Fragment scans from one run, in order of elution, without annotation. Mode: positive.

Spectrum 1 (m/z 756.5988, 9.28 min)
147.124 [6]
184.074 [14]
247.245 [8]
259.243 [25]
260.245 [13]
276.267 [100]
277.271 [20]
283.151 [4]
294.278 [8]
295.279 [5]
300.285 [11]
338.302 [4]
366.338 [5]
378.337 [4]
396.345 [9]
558.521 [16]
560.526 [5]
576.527 [4]
577.534 [6]

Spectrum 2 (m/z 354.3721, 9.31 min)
312.359 [1]
352.361 [1]
354.373 [100]

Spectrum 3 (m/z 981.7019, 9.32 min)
317.207 [44]
335.214 [24]
539.343 [29]
541.354 [47]
557.345 [32]
629.389 [27]
667.469 [29]
701.465 [48]
702.452 [26]
723.478 [24]
725.458 [56]
726.473 [28]
739.475 [25]
741.485 [95]
742.475 [27]
765.495 [68]
766.484 [26]
835.572 [43]
836.578 [26]
853.578 [100]
854.593 [64]
855.591 [31]
891.611 [51]
892.615 [27]
893.612 [72]
894.619 [45]
979.703 [51]
981.694 [88]

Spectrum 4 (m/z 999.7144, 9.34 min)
181.051 [27]
253.072 [26]
265.143 [28]
284.162 [28]
335.215 [37]
353.156 [30]
381.247 [23]
393.189 [29]
409.225 [25]
433.254 [34]
463.268 [29]
475.274 [26]
487.264 [22]
517.353 [24]
531.294 [25]
557.348 [22]
571.350 [23]
587.348 [23]
605.359 [41]
627.386 [42]
781.497 [25]
823.529 [28]
824.531 [25]
893.619 [29]
911.628 [86]
912.622 [58]
913.635 [30]
999.713 [100]

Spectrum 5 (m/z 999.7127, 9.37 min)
335.217 [24]
557.352 [22]
605.359 [23]
617.372 [21]
629.366 [64]
630.364 [31]
645.399 [23]
669.401 [49]
670.407 [25]
685.464 [33]
699.447 [27]
717.444 [22]
739.478 [39]
740.483 [39]
741.493 [25]
757.487 [46]
763.477 [26]
781.487 [77]
782.480 [28]
823.536 [21]
851.574 [20]
852.568 [23]
869.582 [32]
871.598 [20]
893.613 [33]
911.625 [100]
912.628 [56]
999.711 [55]

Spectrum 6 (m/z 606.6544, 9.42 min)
97.070 [2]
103.059 [2]
109.104 [3]
123.118 [2]
189.114 [3]
267.264 [4]
268.272 [2]
282.307 [2]
284.290 [3]
286.283 [2]
296.327 [6]
310.308 [2]
323.334 [10]
328.366 [3]
340.391 [2]
352.391 [4]
353.395 [3]
357.382 [2]
370.375 [3]
379.416 [2]
419.240 [2]
509.481 [2]
590.611 [2]
590.662 [3]
604.491 [5]
604.648 [6]
604.667 [8]
606.659 [100]

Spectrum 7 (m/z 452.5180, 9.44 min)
95.078 [1]
96.097 [1]
154.125 [1]
173.142 [1]
200.237 [5]
228.265 [2]
263.095 [1]
282.315 [4]
284.322 [2]
285.354 [1]
286.338 [1]
298.321 [1]
300.327 [23]
301.332 [4]
318.807 [1]
322.342 [1]
328.356 [1]
356.376 [1]
357.373 [1]
359.214 [1]
450.210 [1]
450.407 [1]
452.517 [100]

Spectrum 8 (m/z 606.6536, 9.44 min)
111.083 [3]
123.124 [4]
267.266 [11]
282.275 [2]
282.311 [2]
284.334 [3]
285.260 [2]
293.210 [3]
296.331 [4]
300.327 [3]
313.269 [2]
313.330 [2]
323.292 [2]
323.331 [7]
324.333 [3]
328.362 [2]
338.372 [3]
340.391 [2]
352.399 [4]
353.407 [2]
356.388 [2]
475.299 [2]
588.650 [2]
590.654 [5]
604.504 [2]
604.615 [4]
604.650 [4]
606.654 [100]

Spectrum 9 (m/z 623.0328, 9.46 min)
247.933 [4]
287.949 [8]
289.940 [7]
290.927 [5]
329.962 [6]
331.954 [12]
349.963 [5]
351.959 [10]
373.967 [7]
393.970 [20]
394.972 [5]
411.977 [5]
413.975 [15]
415.972 [10]
416.954 [6]
455.988 [24]
457.981 [6]
475.993 [28]
476.997 [6]
477.989 [35]
478.980 [7]
540.008 [100]
541.009 [12]
558.015 [32]
620.706 [71]
621.416 [5]
623.033 [88]

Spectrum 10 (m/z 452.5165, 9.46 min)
111.123 [1]
151.105 [1]
170.113 [1]
198.188 [1]
200.244 [3]
208.892 [1]
256.312 [1]
280.307 [1]
282.311 [4]
284.332 [3]
285.810 [2]
299.315 [1]
300.326 [23]
301.323 [2]
336.169 [1]
336.313 [1]
340.351 [1]
366.345 [1]
380.394 [1]
452.517 [100]

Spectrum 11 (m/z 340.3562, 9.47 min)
95.091 [1]
98.105 [1]
111.122 [1]
112.117 [1]
186.187 [1]
280.301 [1]
322.345 [15]
323.347 [3]
340.356 [100]

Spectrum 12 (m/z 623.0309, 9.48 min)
248.983 [5]
282.280 [5]
287.947 [5]
289.940 [9]
290.929 [7]
309.950 [4]
331.956 [14]
333.946 [6]
351.961 [10]
353.959 [5]
371.968 [5]
373.962 [7]
391.974 [5]
393.970 [34]
413.977 [22]
415.973 [19]
455.990 [18]
457.975 [7]
475.994 [23]
477.989 [46]
478.972 [6]
540.006 [100]
541.005 [17]
558.016 [37]
604.639 [6]
620.705 [72]
621.422 [5]
623.033 [100]

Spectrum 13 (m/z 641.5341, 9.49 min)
109.112 [3]
124.043 [3]
139.111 [3]
159.026 [4]
179.158 [4]
191.096 [4]
195.105 [3]
213.130 [4]
261.158 [3]
273.180 [3]
278.142 [4]
309.221 [5]
309.305 [3]
309.328 [7]
310.309 [8]
311.314 [4]
327.335 [6]
357.398 [5]
361.172 [4]
368.349 [3]
381.416 [3]
383.236 [4]
386.362 [4]
391.298 [4]
399.259 [3]
460.431 [3]
593.588 [4]
641.534 [100]

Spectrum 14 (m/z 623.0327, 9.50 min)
125.996 [6]
269.938 [7]
289.943 [13]
309.952 [9]
311.941 [5]
329.955 [5]
331.948 [12]
333.948 [5]
351.959 [12]
352.940 [5]
353.963 [5]
373.965 [5]
393.970 [32]
395.965 [7]
413.974 [15]
414.962 [7]
415.973 [20]
455.985 [18]
457.984 [6]
475.992 [24]
477.991 [39]
478.981 [7]
540.005 [100]
541.007 [15]
558.013 [29]
620.706 [72]
621.420 [5]
623.031 [86]

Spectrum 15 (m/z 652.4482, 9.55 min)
377.311 [4]
383.143 [10]
384.141 [6]
439.204 [39]
440.215 [9]
495.264 [100]
496.269 [32]
497.267 [11]
551.326 [72]
552.335 [23]
607.394 [27]
608.390 [20]
609.388 [5]
649.740 [13]
650.435 [4]
650.470 [4]
650.667 [5]

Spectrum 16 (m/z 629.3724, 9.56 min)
116.076 [2]
194.008 [2]
217.198 [1]
219.135 [1]
338.271 [1]
496.265 [2]
571.513 [2]
626.477 [2]
627.519 [4]
629.370 [100]

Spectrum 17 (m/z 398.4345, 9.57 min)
97.066 [4]
106.078 [8]
112.119 [6]
116.972 [6]
144.173 [6]
145.108 [5]
212.226 [5]
244.263 [47]
245.266 [9]
254.287 [9]
272.311 [11]
273.289 [5]
282.314 [24]
296.320 [5]
310.345 [90]
311.349 [12]
312.366 [17]
324.334 [7]
328.357 [43]
329.364 [8]
338.374 [9]
340.386 [26]
341.395 [7]
350.373 [5]
352.351 [6]
352.395 [13]
396.454 [100]
398.439 [16]

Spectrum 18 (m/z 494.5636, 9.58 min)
109.109 [4]
121.105 [2]
130.044 [1]
152.117 [2]
173.125 [2]
226.903 [2]
254.282 [2]
264.119 [1]
268.305 [3]
282.313 [2]
284.333 [4]
296.330 [2]
318.763 [2]
318.799 [2]
326.392 [2]
326.816 [2]
337.158 [2]
340.397 [2]
350.367 [2]
354.815 [2]
426.803 [3]
437.234 [1]
452.448 [2]
462.470 [2]
478.527 [3]
492.278 [2]
492.545 [3]
494.563 [100]

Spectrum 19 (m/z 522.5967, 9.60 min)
113.002 [2]
117.061 [3]
123.046 [2]
129.064 [2]
171.204 [3]
194.196 [3]
206.192 [4]
239.248 [2]
250.248 [2]
268.301 [6]
270.312 [8]
272.294 [3]
284.327 [2]
296.332 [7]
299.078 [2]
300.060 [2]
322.311 [3]
328.364 [4]
356.383 [2]
366.418 [2]
367.375 [2]
382.343 [2]
392.381 [2]
506.571 [4]
519.397 [2]
520.533 [2]
520.577 [9]
522.592 [100]

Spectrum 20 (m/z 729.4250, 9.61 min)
201.128 [9]
233.155 [17]
441.216 [12]
497.277 [100]
498.281 [29]

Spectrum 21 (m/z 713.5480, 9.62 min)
433.306 [100]
434.311 [43]
435.313 [8]
713.549 [46]

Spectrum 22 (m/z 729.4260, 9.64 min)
201.128 [9]
233.154 [22]
441.215 [10]
497.280 [100]
498.284 [29]
499.289 [5]

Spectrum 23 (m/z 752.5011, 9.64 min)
173.098 [7]
201.129 [100]
202.131 [18]
233.156 [4]
363.171 [8]
377.320 [11]
378.326 [5]

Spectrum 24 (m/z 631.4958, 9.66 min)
418.249 [23]
419.255 [5]
474.311 [100]
475.314 [32]
476.313 [5]
530.373 [69]
531.378 [27]
532.378 [6]
586.437 [37]
587.440 [13]

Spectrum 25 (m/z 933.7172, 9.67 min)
317.209 [10]
335.212 [18]
349.202 [11]
401.260 [17]
485.361 [36]
565.378 [12]
621.485 [19]
623.447 [9]
635.473 [18]
653.474 [21]
654.476 [13]
680.503 [13]
681.511 [25]
693.518 [16]
763.584 [12]
764.591 [18]
765.594 [11]
793.598 [13]
793.644 [11]
804.626 [15]
805.628 [10]
845.623 [100]
846.632 [52]
847.635 [27]
848.622 [9]
915.708 [23]
916.706 [16]
933.717 [68]

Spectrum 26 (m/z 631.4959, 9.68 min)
362.183 [5]
418.250 [26]
419.252 [6]
474.312 [100]
475.316 [35]
476.320 [6]
530.375 [67]
531.378 [23]
532.381 [6]
586.439 [40]
587.443 [18]

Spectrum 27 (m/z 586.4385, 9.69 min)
282.162 [5]
362.188 [19]
418.250 [41]
419.255 [11]
474.311 [100]
475.316 [36]
476.318 [5]
530.377 [34]
531.383 [11]
586.438 [9]

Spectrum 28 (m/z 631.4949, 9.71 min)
295.300 [5]
324.200 [4]
326.374 [8]
362.184 [8]
418.247 [28]
419.258 [8]
474.226 [4]
474.312 [100]
475.321 [26]
530.377 [67]
531.374 [20]
586.437 [48]
587.420 [10]
587.455 [11]
588.446 [6]
593.412 [10]
629.539 [6]

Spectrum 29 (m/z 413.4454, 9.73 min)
119.096 [6]
127.050 [5]
149.132 [6]
185.141 [4]
216.230 [5]
282.318 [11]
284.331 [11]
300.325 [6]
324.265 [4]
324.334 [4]
327.351 [5]
368.386 [100]
369.391 [44]
370.385 [6]
394.289 [5]
394.439 [12]
395.445 [5]
410.473 [24]
411.469 [28]
413.445 [6]

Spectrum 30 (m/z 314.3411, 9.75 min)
100.120 [4]
128.148 [6]
156.173 [6]
188.206 [4]
212.241 [7]
226.250 [10]
227.257 [6]
244.262 [11]
282.315 [100]
283.318 [22]
312.323 [4]
314.344 [13]

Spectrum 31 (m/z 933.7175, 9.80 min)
123.088 [10]
317.211 [11]
335.216 [20]
471.339 [14]
485.360 [12]
513.355 [10]
525.384 [10]
565.389 [13]
569.384 [15]
621.478 [13]
635.459 [12]
653.475 [20]
654.479 [11]
680.494 [26]
681.502 [20]
693.499 [12]
764.583 [14]
793.593 [12]
803.603 [12]
804.627 [41]
805.619 [24]
845.628 [100]
846.630 [68]
847.639 [20]
915.707 [42]
916.709 [25]
917.704 [20]
933.721 [78]

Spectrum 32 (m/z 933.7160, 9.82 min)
247.131 [11]
317.206 [23]
335.219 [25]
401.261 [10]
565.381 [10]
599.504 [9]
635.469 [8]
636.472 [7]
653.477 [25]
654.482 [9]
680.501 [21]
693.508 [14]
751.534 [8]
763.574 [8]
764.590 [14]
793.581 [13]
804.617 [18]
805.630 [10]
818.636 [7]
833.621 [7]
845.633 [100]
846.630 [44]
847.630 [17]
915.709 [17]
916.721 [20]
917.706 [7]
931.220 [13]
933.722 [58]

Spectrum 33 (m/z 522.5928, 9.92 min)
109.106 [2]
151.154 [2]
177.094 [2]
217.198 [2]
239.240 [5]
268.300 [9]
270.282 [7]
282.315 [2]
283.320 [2]
284.334 [2]
296.338 [3]
297.335 [3]
298.311 [3]
300.322 [2]
300.351 [2]
323.318 [2]
354.379 [2]
354.416 [2]
506.567 [4]
519.362 [2]
520.438 [2]
520.579 [9]
522.593 [100]

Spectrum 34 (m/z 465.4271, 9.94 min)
126.097 [2]
132.106 [2]
135.128 [2]
183.179 [7]
297.239 [4]
313.794 [2]
338.373 [7]
340.385 [3]
356.391 [8]
407.401 [2]
463.236 [2]
463.289 [2]
465.426 [100]

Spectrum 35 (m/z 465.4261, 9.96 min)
124.081 [1]
142.162 [1]
159.122 [1]
183.168 [1]
200.097 [1]
212.236 [2]
242.285 [2]
248.125 [1]
251.124 [1]
297.247 [1]
297.322 [1]
300.327 [2]
310.353 [1]
338.377 [6]
340.393 [2]
356.387 [6]
463.268 [1]
465.425 [100]

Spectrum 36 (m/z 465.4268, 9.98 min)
100.119 [1]
125.104 [1]
135.115 [1]
180.148 [2]
212.236 [2]
239.215 [2]
244.265 [1]
270.317 [1]
297.247 [4]
300.299 [1]
338.376 [5]
340.392 [4]
356.381 [3]
382.412 [2]
465.426 [100]

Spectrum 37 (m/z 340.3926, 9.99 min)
128.068 [5]
198.091 [4]
256.264 [6]
340.392 [100]

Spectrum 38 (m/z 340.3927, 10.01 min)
114.134 [3]
126.130 [4]
296.320 [3]
340.395 [100]

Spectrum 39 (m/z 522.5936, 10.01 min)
111.086 [2]
175.072 [2]
239.240 [8]
253.152 [2]
254.286 [4]
256.304 [3]
267.274 [2]
268.262 [6]
268.298 [5]
269.262 [2]
270.313 [4]
272.283 [2]
282.313 [5]
283.279 [3]
284.327 [7]
296.333 [8]
297.336 [3]
298.275 [2]
298.310 [2]
300.328 [3]
328.357 [4]
352.350 [2]
356.385 [3]
357.387 [2]
506.577 [2]
507.571 [3]
520.578 [7]
522.595 [100]

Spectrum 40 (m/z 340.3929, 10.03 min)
163.032 [4]
280.264 [5]
323.121 [4]
340.393 [100]

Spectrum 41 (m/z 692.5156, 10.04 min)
135.122 [5]
137.102 [6]
149.144 [6]
177.101 [7]
247.131 [5]
328.353 [9]
356.390 [7]
369.363 [7]
439.199 [6]
479.257 [19]
480.210 [7]
481.254 [11]
482.247 [11]
495.264 [6]
535.256 [6]
535.333 [100]
536.338 [33]
537.304 [19]
538.312 [7]
565.656 [5]
591.392 [57]
592.405 [17]
593.382 [11]
647.454 [36]
648.455 [13]
649.431 [6]
690.726 [8]
690.778 [8]

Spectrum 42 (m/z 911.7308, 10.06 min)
253.065 [17]
377.267 [25]
449.287 [13]
461.355 [51]
462.366 [14]
473.283 [21]
485.351 [30]
486.370 [18]
545.375 [23]
576.504 [13]
597.484 [23]
598.496 [13]
599.429 [14]
613.488 [14]
656.492 [43]
657.492 [17]
669.507 [25]
697.525 [13]
711.551 [14]
739.591 [41]
740.592 [45]
757.587 [23]
769.601 [20]
770.600 [21]
780.573 [20]
893.717 [19]
894.736 [21]
911.723 [100]

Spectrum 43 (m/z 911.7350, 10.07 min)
240.058 [18]
337.239 [13]
461.357 [74]
473.296 [20]
485.362 [46]
486.368 [22]
505.359 [14]
545.372 [13]
575.499 [15]
597.498 [16]
598.499 [17]
599.442 [18]
655.496 [14]
656.499 [60]
657.499 [26]
669.487 [13]
670.513 [12]
697.540 [13]
739.589 [43]
740.591 [53]
741.586 [20]
757.595 [44]
758.599 [15]
769.597 [21]
780.567 [16]
893.738 [24]
894.725 [14]
911.722 [100]

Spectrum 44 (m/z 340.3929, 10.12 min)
157.077 [6]
172.112 [6]
226.215 [5]
340.391 [100]

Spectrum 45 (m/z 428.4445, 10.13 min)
267.269 [5]
300.285 [11]
300.327 [100]
301.325 [20]
322.345 [6]
336.363 [5]
354.377 [5]
425.478 [6]

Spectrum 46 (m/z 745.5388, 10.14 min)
248.136 [7]
291.230 [5]
335.219 [10]
336.226 [5]
407.300 [5]
433.307 [100]
434.305 [28]
451.317 [5]
491.302 [5]
492.321 [17]
493.320 [5]
505.326 [12]
519.339 [7]
575.410 [5]
616.453 [4]
657.442 [18]
658.450 [11]
728.527 [8]

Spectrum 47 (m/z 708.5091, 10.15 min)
439.202 [12]
440.205 [4]
495.265 [77]
496.268 [23]
497.270 [4]
551.327 [100]
552.333 [34]
553.341 [5]
607.391 [85]
608.395 [36]
609.398 [8]
663.454 [55]
664.458 [23]
665.462 [7]

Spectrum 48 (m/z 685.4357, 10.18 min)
685.435 [100]

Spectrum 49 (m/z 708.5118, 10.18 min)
439.202 [24]
440.209 [4]
495.266 [100]
496.269 [37]
497.269 [6]
551.329 [97]
552.331 [31]
553.333 [6]
607.393 [76]
608.392 [27]
609.396 [10]
663.453 [41]
664.459 [18]
665.466 [6]

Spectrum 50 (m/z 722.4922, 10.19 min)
439.203 [12]
495.264 [56]
496.267 [17]
551.327 [50]
552.334 [14]
607.393 [35]
608.394 [15]
663.455 [14]
664.461 [6]
685.437 [100]
686.440 [5]

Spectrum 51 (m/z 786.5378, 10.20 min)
122.102 [9]
123.097 [7]
124.091 [100]
125.088 [8]
439.192 [4]
495.264 [15]
496.272 [9]
551.331 [26]
552.335 [9]
607.390 [25]
608.396 [17]
663.448 [17]
664.446 [7]

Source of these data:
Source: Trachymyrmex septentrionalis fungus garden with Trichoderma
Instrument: impact
This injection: extract: dichloromethane-methanol 2:1; material: fungus garden; treatment: Trichoderma sp. JKS1879
Data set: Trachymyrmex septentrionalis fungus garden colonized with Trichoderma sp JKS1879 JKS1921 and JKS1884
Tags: Fungus garden, Trichoderma
Accession: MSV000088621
